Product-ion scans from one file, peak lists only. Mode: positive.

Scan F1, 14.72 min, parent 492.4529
130.161	12
167.156	8
198.151	11
211.185	9
212.180	4
425.134	6
426.142	4
490.450	3
492.457	100

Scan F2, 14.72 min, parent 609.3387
207.101	1
244.132	1
609.339	32
609.343	100
609.347	45

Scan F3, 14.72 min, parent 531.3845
103.057	5
110.061	12
118.126	13
121.069	14
147.080	10
157.068	8
253.152	9
403.232	13
404.477	3
515.357	16
515.397	7
516.362	16
531.380	32
531.390	100

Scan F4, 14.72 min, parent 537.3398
98.036	5
156.066	5
170.096	5
215.165	5
301.183	4
386.148	7
411.223	5
461.283	4
480.291	4
535.328	9
537.334	28
537.337	34
537.341	54
537.345	100

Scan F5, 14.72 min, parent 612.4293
214.144	100
264.184	66
271.849	54
280.195	56
280.198	49
292.233	59
359.742	54
502.329	53
594.401	56
606.759	63
608.723	66
610.412	70
610.416	67
612.420	50

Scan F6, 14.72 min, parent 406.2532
103.054	10
118.068	6
119.087	17
155.086	12
180.078	6
180.097	8
194.099	10
196.116	20
197.116	8
321.297	7
360.330	2
390.227	8
391.229	5
406.258	100

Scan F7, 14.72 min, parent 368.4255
368.423	18
368.426	21
368.429	100
368.432	47

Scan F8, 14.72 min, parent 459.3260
240.209	14
315.180	54
400.245	17
459.327	73
459.330	100

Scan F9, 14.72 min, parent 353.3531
308.292	8
337.742	4
353.351	21
353.354	48
353.357	100

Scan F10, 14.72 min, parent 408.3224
108.082	6
109.106	6
186.047	8
198.147	6
198.151	19
198.153	13
198.155	17
211.180	7
211.183	18
211.185	13
408.319	23
408.322	74
408.325	100
408.328	35

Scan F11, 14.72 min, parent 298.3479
97.102	1
97.107	4
111.123	3
186.222	7
187.230	2
240.234	4
298.345	23
298.348	46
298.351	100

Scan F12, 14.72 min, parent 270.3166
186.224	1
186.226	1
270.317	43
270.319	100

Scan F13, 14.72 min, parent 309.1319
115.055	20
166.093	19
174.018	7
309.127	13
309.130	31
309.133	100
309.136	51

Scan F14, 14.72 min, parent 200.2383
116.144	5
116.146	6
200.239	28
200.241	100

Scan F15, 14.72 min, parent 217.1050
217.105	42
217.107	100
217.109	43

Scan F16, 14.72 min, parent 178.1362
95.062	12
106.067	29
108.080	19
108.082	13
121.080	22
133.080	20
135.082	22
135.093	18
136.108	3
150.112	17
176.121	18
178.134	33
178.136	100
178.138	58

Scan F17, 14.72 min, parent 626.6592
626.663	94
626.671	100
626.750	12
626.983	10

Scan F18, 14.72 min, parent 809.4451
99.082	30
101.096	30
115.113	100
117.093	52
173.154	21
173.158	26
243.179	12
330.242	23
501.316	13
608.715	13
785.528	15
803.586	12
809.443	79

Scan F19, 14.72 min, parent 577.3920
363.261	25
509.213	12
540.151	10
558.416	10
575.377	6
575.415	5
575.457	7
577.392	100

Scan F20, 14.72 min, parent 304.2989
212.240	100

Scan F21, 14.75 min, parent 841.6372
99.081	37
101.022	41
113.097	28
130.161	28
175.037	31
182.192	30
200.239	27
839.580	28
839.585	35
839.617	31
839.727	27
841.633	100
841.637	29
841.647	47

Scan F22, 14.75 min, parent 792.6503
128.144	49
129.105	16
130.161	98
130.163	100
132.104	13
227.209	10
255.233	27
283.269	11
318.262	11
521.351	10
790.630	19
792.653	48
792.657	16
792.662	38

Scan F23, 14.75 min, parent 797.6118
97.101	4
98.106	6
99.120	5
647.555	3
726.286	2
795.636	3
795.650	2
797.603	31
797.612	35
797.617	100
797.621	22

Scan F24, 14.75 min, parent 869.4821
103.083	33
107.080	27
115.111	22
421.162	17
644.531	19
836.949	27
840.899	39
867.562	43
869.472	41
869.476	71
869.481	100
869.486	100
869.490	61
869.495	46

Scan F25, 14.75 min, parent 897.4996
129.101	17
133.087	16
186.129	18
272.198	13
278.220	16
640.389	16
895.932	18
895.965	17
897.489	33
897.494	19
897.498	100
897.503	36
897.508	21
897.513	26

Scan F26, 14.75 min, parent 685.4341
163.151	5
357.238	2
559.507	1
620.526	2
667.618	2
685.435	21
685.439	100
685.444	16

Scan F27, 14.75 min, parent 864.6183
113.136	100
117.095	47
225.044	36
361.332	40
795.458	42
796.854	64
799.868	64
804.877	43
806.177	49
853.521	50
862.742	70
863.095	42
864.614	37
864.623	37

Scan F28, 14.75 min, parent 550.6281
549.612	8
550.587	10
550.620	19
550.624	18
550.628	49
550.632	100
550.635	54
550.639	28

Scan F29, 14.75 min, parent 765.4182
115.113	45
115.114	31
117.093	15
131.086	18
173.156	26
273.208	15
330.245	16
761.519	19
761.990	17
762.509	18
765.413	22
765.418	39
765.422	100
765.427	35

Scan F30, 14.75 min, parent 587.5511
128.146	8
130.094	1
130.161	25
130.173	11
131.165	8
283.269	10
585.539	6
587.544	100
587.556	49

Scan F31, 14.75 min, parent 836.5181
115.114	37
670.896	47
766.087	57
785.550	43
786.051	66
786.055	100
786.556	44
786.574	40
792.987	35
813.535	41
833.620	36
836.515	74
836.520	95
836.524	99

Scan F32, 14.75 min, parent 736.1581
115.114	100
173.164	34
243.177	39
272.204	29
609.366	31
679.808	33
683.872	33
715.217	44
719.208	48
734.473	39
734.542	34
736.153	36
736.161	96
736.166	52

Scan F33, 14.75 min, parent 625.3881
101.061	19
215.169	7
229.135	20
287.155	6
499.203	8
543.307	7
578.250	10
610.353	11
623.419	17
623.443	12
625.390	100

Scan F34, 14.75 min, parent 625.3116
97.101	1
334.257	4
491.136	2
552.335	1
623.309	4
623.352	4
623.368	2
623.431	2
625.315	67
625.319	100

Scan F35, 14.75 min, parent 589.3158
95.050	10
98.036	13
111.043	10
142.062	9
143.063	10
171.070	10
200.140	11
421.237	10
543.318	9
589.308	13
589.311	18
589.315	61
589.319	100
589.323	36

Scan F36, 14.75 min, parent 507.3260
97.077	22
128.044	35
140.079	28
200.098	19
232.128	4
370.166	22
431.266	17
434.205	20
471.271	17
505.319	18
507.321	17
507.325	22
507.328	100
507.332	73

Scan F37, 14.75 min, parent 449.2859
101.061	16
112.051	18
127.039	24
136.027	3
173.121	8
198.158	20
405.303	9
449.283	88
449.286	72
449.290	100

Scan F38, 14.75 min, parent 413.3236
111.081	9
118.066	13
133.091	11
133.092	10
146.026	14
299.162	10
312.367	11
345.238	10
346.240	10
346.296	9
413.318	32
413.322	29
413.325	100
413.328	19

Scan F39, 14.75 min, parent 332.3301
117.072	7
119.087	6
240.268	2
240.273	4
240.288	7
332.333	100

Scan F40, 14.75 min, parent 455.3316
302.061	37
303.042	36
333.056	27
340.154	38
369.057	21
398.937	18
455.332	86
455.336	100

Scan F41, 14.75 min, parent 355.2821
123.119	11
182.153	13
195.122	13
249.262	13
309.291	7
310.295	5
320.259	2
355.281	69
355.284	100
355.287	30

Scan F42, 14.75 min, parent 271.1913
227.151	45
271.188	61
271.190	100
271.193	86

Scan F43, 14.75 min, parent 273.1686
272.157	9
272.162	6
272.196	3
272.201	6
273.086	3
273.140	3
273.169	84
273.172	100

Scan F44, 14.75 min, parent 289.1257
288.155	8
289.067	9
289.094	7
289.127	100
289.151	20
289.317	2

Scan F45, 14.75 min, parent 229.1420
228.091	12
228.122	13
229.137	29
229.140	32
229.142	99
229.144	77
229.147	100

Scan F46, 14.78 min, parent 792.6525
115.126	3
128.144	5
128.148	7
130.159	19
130.161	100
130.163	42
131.163	5
131.165	4
255.164	3
283.269	3
792.648	3
792.653	5
792.657	7
792.662	10

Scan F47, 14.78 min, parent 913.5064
97.102	18
143.108	26
893.233	19
893.262	21
910.269	19
911.118	21
911.147	25
911.294	22
913.495	60
913.500	19
913.504	22
913.509	34
913.514	100
913.519	36

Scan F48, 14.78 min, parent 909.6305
100.091	17
117.093	19
118.095	18
131.105	33
131.109	30
139.076	22
222.154	20
280.198	35
887.584	19
907.149	53
907.163	28
907.658	52
907.668	33
909.635	100

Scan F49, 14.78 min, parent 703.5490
95.087	46
109.103	28
111.119	15
118.973	18
181.088	29
361.245	22
578.490	15
647.571	9
669.546	12
701.406	37
701.423	16
701.536	19
701.582	4
703.546	100

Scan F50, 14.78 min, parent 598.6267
598.616	14
598.624	17
598.628	17
598.632	100
598.635	26
598.643	22

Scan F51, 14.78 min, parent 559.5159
102.129	3
152.145	2
373.167	1
559.518	100
559.522	66

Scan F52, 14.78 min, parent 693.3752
111.043	19
142.064	14
155.069	19
163.153	15
186.086	17
226.949	21
464.108	24
499.319	18
556.253	13
693.369	30
693.373	31
693.377	49
693.381	100
693.385	47

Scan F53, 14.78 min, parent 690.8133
103.078	37
115.113	40
115.114	46
145.123	30
269.722	32
272.702	42
305.885	28
434.254	29
605.234	27
658.186	28
688.832	31
690.812	55
690.816	100
690.820	74

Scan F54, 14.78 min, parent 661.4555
117.091	79
133.089	68
173.156	50
256.717	44
301.224	46
415.339	45
479.284	50
493.584	50
581.138	63
659.444	100
659.687	54
659.777	45
659.943	47
661.454	46

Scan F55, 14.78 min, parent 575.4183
135.082	33
147.084	31
149.100	35
254.080	14
515.193	12
559.362	61
559.395	28
560.390	30
573.438	19
573.446	24
575.415	100
575.419	39
575.423	77

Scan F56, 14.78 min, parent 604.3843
121.066	31
121.068	50
122.068	50
177.129	100
177.136	36
207.101	32
207.106	45
207.108	28
219.145	26
263.165	53
263.168	98
531.299	26
604.379	31
604.383	43

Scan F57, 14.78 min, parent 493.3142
126.068	8
142.059	6
155.069	6
156.078	7
171.068	6
174.053	6
194.121	9
247.094	7
359.215	6
491.297	9
491.301	7
493.313	75
493.317	100
493.320	47

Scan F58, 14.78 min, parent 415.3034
116.055	10
133.094	26
134.093	17
340.326	11
349.175	22
415.303	71
415.310	100

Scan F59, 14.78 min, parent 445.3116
127.039	4
377.198	3
399.250	3
401.922	1
410.170	3
445.316	100

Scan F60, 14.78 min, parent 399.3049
271.156	100
358.152	53
359.164	25
361.140	32

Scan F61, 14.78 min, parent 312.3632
312.361	22
312.364	54
312.367	100
312.370	18

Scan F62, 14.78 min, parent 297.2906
102.129	21
186.222	30
186.226	53
254.284	13
254.287	28
254.292	50
297.293	100

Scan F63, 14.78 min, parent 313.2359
114.076	4
127.080	4
157.104	3
200.140	5
313.233	34
313.236	52
313.239	100

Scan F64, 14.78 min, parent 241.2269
97.102	32
112.009	22
125.132	37
126.961	9
158.193	67
170.086	9
198.224	58
198.227	100
198.229	23
199.229	34
241.229	94

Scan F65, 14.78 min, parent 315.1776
161.018	7
244.092	5
245.999	9
247.022	8
247.069	7
247.101	7
249.075	4
257.003	10
275.055	9
315.175	25
315.177	32
315.180	100

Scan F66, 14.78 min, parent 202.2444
115.131	8
116.144	47
117.148	46
117.151	28
202.247	100

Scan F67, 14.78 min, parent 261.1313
261.131	54
261.134	100
261.136	60
261.624	1

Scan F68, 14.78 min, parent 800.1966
103.071	22
115.116	27
117.093	30
173.158	24
243.177	25
385.810	21
445.763	25
797.876	50
797.889	31
798.389	25
798.541	30
798.545	23
800.203	42
800.207	100

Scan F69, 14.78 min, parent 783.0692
103.076	32
115.113	22
115.114	100
115.116	23
133.085	24
772.082	23
780.522	25
781.185	44
781.392	43
781.397	23
781.406	39
781.551	40
783.072	29
783.076	60

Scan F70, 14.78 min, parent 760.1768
123.116	58
185.141	52
401.834	48
726.209	61
736.839	53
737.482	49
740.842	100
741.703	55
755.578	50
755.751	47
758.173	50
758.204	58
760.176	56
760.180	54

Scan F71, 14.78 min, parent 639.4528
115.113	100
115.114	62
117.095	86
127.148	58
291.186	75
330.747	70
620.668	63
625.315	61
626.323	59
629.316	88
631.935	60
634.397	73
637.665	62
637.685	84

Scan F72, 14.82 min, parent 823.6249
107.969	16
130.163	31
425.213	18
582.449	13
686.449	12
689.554	7
807.636	4
821.577	7
821.591	14
821.645	8
823.622	100
823.626	40
823.631	88
823.635	65

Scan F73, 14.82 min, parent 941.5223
226.951	16
737.341	10
807.326	20
826.513	11
894.159	18
910.503	11
934.655	11
939.459	13
939.963	25
941.514	45
941.518	36
941.523	100
941.528	67
941.533	21

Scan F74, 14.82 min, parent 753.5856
99.117	3
133.087	4
199.135	3
559.518	2
582.514	5
615.576	2
619.492	3
686.441	4
687.460	3
721.600	3
751.604	3
751.626	7
751.760	3
753.590	100

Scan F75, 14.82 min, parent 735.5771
155.143	14
181.050	13
293.177	18
319.264	16
493.352	12
608.430	7
648.529	12
688.525	15
733.552	11
735.570	78
735.583	100

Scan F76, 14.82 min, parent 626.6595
626.659	86
626.667	100

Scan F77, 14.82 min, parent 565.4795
565.478	41
565.485	100
565.545	12
565.575	3

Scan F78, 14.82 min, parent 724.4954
99.118	51
314.249	41
518.383	36
708.215	49
722.148	73
722.152	67
722.157	66
722.161	100
722.394	37
722.403	38
722.484	53
722.492	55
722.496	46
722.832	37

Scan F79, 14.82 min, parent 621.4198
109.101	15
121.068	12
133.089	12
184.984	10
321.246	7
485.242	4
493.127	5
507.257	10
619.409	9
621.413	50
621.416	44
621.420	100
621.424	71
621.428	42

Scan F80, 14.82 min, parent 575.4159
121.068	12
147.086	12
149.098	11
175.116	11
365.305	17
471.356	14
507.367	13
522.254	14
559.384	13
575.408	67
575.411	100
575.415	46
575.419	70
575.423	25

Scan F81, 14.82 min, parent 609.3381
105.070	1
552.264	1
607.308	1
609.339	18
609.343	100
609.347	31

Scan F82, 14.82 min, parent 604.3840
121.064	17
122.069	14
163.080	27
164.085	25
177.129	100
178.136	18
207.108	13
233.123	12
263.168	46
475.234	30
476.237	28
531.299	27
532.305	17
604.383	71

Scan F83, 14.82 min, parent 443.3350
103.015	14
121.068	10
219.210	12
240.119	10
275.071	10
299.168	8
329.209	9
375.126	9
399.250	8
399.256	4
399.259	4
443.334	20
443.337	43
443.340	100

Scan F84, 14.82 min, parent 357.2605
239.182	10
250.266	6
297.170	9
357.259	24
357.262	45
357.265	100

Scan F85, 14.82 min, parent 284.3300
106.075	19
186.224	37
186.226	19
240.241	22
284.329	40
284.334	100

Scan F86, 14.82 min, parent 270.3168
186.224	2
186.226	1
270.317	28
270.319	100

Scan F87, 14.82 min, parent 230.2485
212.238	12
230.249	30
230.251	100

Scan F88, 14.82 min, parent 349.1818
107.969	8
130.035	7
199.095	7
213.014	5
346.196	4
347.131	7
349.187	100

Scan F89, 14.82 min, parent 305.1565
155.071	9
170.965	8
305.159	100

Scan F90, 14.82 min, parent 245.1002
213.081	30
245.098	28
245.103	100

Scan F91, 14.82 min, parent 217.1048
118.051	11
204.022	6
217.105	20
217.107	100

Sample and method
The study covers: Penicillium atramentosum, Vibrio cholerae O1 biovar El Tor
Instrument: timsTOF fleX
Preparation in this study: LC-TIMS-MS/MS and MALDI-TIMS-qTOF imaging on a timsTOF fleX; samples at 1 mg/mL in methanol.
Sample: method: timsTOF fleX
Project: TIMSCONVERT Raw Data LC-TIMS-MS/MS MALDI-TIMS-qTOF-DD MAALDI-TIMS-qTOF-IMS
